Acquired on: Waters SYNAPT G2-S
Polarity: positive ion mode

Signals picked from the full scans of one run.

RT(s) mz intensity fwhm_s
271 201.128 4.8e3 17
271 171.081 4.7e3 32
271 159.117 4.6e3 17
271 165.128 4.5e3 13
271 205.122 4.5e3 20
271 131.086 4.1e3 17
271 177.128 3.9e3 20
271 133.102 3.9e3 17
271 211.112 3.6e3 20
271 128.062 3.6e3 17
271 119.086 3.5e3 17
274 429.172 5.3e4 17
274 269.136 4.0e4 20
274 147.117 7.4e3 13
274 469.204 6.6e3 25
274 175.112 5.7e3 17
274 197.081 5.6e3 17
274 253.141 5.4e3 25
274 149.133 4.5e3 24
274 211.133 4.2e3 28
274 445.143 4.2e3 32
279 223.073 4.7e3 17
282 235.133 4.2e3 37
287 369.152 1.0e6 15
287 311.148 6.9e4 15
287 293.138 3.7e4 15
287 385.123 3.4e4 15
287 193.062 3.3e4 15
287 135.117 2.3e4 15
287 391.133 2.0e4 15
287 107.086 1.7e4 15
287 193.120 1.7e4 15
287 153.128 1.6e4 12
287 247.133 1.5e4 23
287 184.057 1.4e4 23
287 275.127 1.2e4 12
287 286.201 1.1e4 15
287 283.154 1.1e4 15
287 400.081 9.6e3 23
287 431.122 7.0e3 32
287 231.137 5.7e3 15
287 291.119 5.5e3 28
287 401.086 4.7e3 28
287 310.085 4.4e3 23
287 172.976 3.9e3 15
291 328.211 1.0e4 17
294 121.065 1.3e4 15
294 163.076 3.6e3 25
299 180.102 2.3e4 16
302 330.227 2.2e5 13
302 369.151 6.4e4 16
302 449.177 2.1e4 12
302 305.186 1.1e4 32
302 151.076 7.9e3 23
302 391.133 6.0e3 16
302 371.203 5.3e3 16
302 311.149 5.1e3 16
302 193.121 5.0e3 16
302 253.142 4.7e3 21
307 303.086 5.7e4 21
307 267.120 5.6e4 16
307 501.100 1.6e4 21
307 297.167 8.6e3 28
307 477.247 7.3e3 21
307 209.117 6.7e3 16
307 371.167 5.7e3 21
307 283.086 4.1e3 25
307 455.188 3.9e3 16
311 385.147 4.2e3 20
315 473.239 1.5e4 12
322 286.201 1.5e6 12
322 227.128 4.8e4 12
322 249.110 1.1e4 12
327 367.211 4.7e3 13
330 330.227 4.0e4 12
330 133.065 3.9e3 21
335 463.156 1.6e5 12
335 151.076 5.3e4 12
335 247.133 1.8e4 17
335 180.102 1.3e4 17
335 123.081 5.2e3 17
335 115.055 4.4e3 17
339 473.198 1.4e4 20
339 401.177 3.6e3 17
344 371.167 7.4e4 12
344 407.167 1.2e4 28
344 393.149 5.6e3 12
344 195.137 3.7e3 20
347 328.211 2.2e4 20
347 451.157 1.4e4 25
347 295.154 1.1e4 12
347 313.164 8.8e3 12
347 277.143 6.9e3 12
347 345.187 3.7e3 20
351 286.201 9.3e4 12
351 311.147 7.4e3 15
351 267.122 7.3e3 12
351 145.065 5.6e3 20
351 486.232 5.5e3 15
355 369.151 2.7e4 20
355 365.192 8.5e3 25
355 435.198 8.1e3 29
359 313.216 5.8e4 34
359 295.205 5.0e4 20
359 431.182 2.3e4 25
359 298.201 2.2e4 17
359 450.175 1.1e4 29
359 469.203 1.1e4 25
359 165.055 4.9e3 29
359 223.096 4.2e3 17
364 330.227 4.3e5 17
364 288.217 1.6e5 17
364 454.206 9.7e4 12
364 477.172 5.7e4 20
364 165.091 3.1e4 17
364 151.076 2.0e4 24
364 372.237 1.7e4 12
364 229.143 1.1e4 17
364 247.133 8.8e3 17
364 247.094 8.4e3 13
364 293.136 7.8e3 17
364 356.242 4.9e3 22
364 201.127 4.5e3 29
364 245.117 4.2e3 25
364 435.161 4.2e3 34
364 137.096 3.8e3 17
367 253.143 3.0e4 24
367 501.230 2.8e4 17
367 455.188 2.1e4 17
367 275.125 9.4e3 17
367 401.178 5.9e3 13
367 560.306 3.7e3 17
372 145.065 1.5e5 16
372 565.260 1.2e5 16
372 464.190 5.9e4 25
372 115.055 3.2e4 16
372 507.257 2.0e4 29
372 163.076 1.9e4 21
372 349.237 1.6e4 42
372 117.070 1.5e4 16
372 525.269 1.4e4 37
372 131.086 1.0e4 29
372 282.111 8.4e3 37
372 119.086 7.7e3 16
372 288.160 6.2e3 33
372 217.158 5.2e3 16
372 105.070 5.0e3 66
372 471.220 4.4e3 21
372 332.183 4.3e3 24
376 300.217 1.5e6 12
376 457.204 2.1e5 12
376 223.169 2.1e4 12
376 139.112 1.4e4 25
376 205.159 1.2e4 17
376 455.224 9.2e3 12
376 281.172 8.7e3 17
376 151.112 7.5e3 38
376 263.126 7.0e3 24
376 479.186 6.7e3 17
376 381.189 6.7e3 21
376 187.148 6.4e3 21
376 297.221 5.9e3 34
376 371.204 4.0e3 16
376 181.086 3.8e3 25
376 333.190 3.6e3 17
379 563.245 7.3e4 16
379 347.221 6.3e4 21
379 411.162 4.6e4 16
379 329.211 3.9e4 24
379 433.196 1.8e4 24
379 297.167 1.6e4 16
379 235.131 1.3e4 16
379 490.263 1.3e4 12
379 281.136 1.3e4 21
379 333.243 9.6e3 25
379 301.182 7.2e3 17
379 195.138 6.7e3 16
379 133.101 5.5e3 54
379 409.146 4.7e3 29
379 159.117 4.6e3 58
379 299.200 4.5e3 21
379 177.128 4.3e3 33
379 221.154 4.2e3 66
384 310.202 4.4e6 17
384 251.128 1.0e5 17
384 365.120 6.6e4 17
384 253.195 4.1e4 17
384 271.206 3.7e4 17
384 358.258 3.6e4 17
384 412.284 3.0e4 21
384 121.102 2.8e4 17
384 505.240 2.3e4 21
384 149.097 2.2e4 25
384 165.091 1.3e4 17
384 531.204 1.2e4 17
384 189.090 8.6e3 17
384 285.182 8.1e3 21
384 273.110 7.3e3 41
384 167.107 7.1e3 12
384 233.117 6.4e3 17
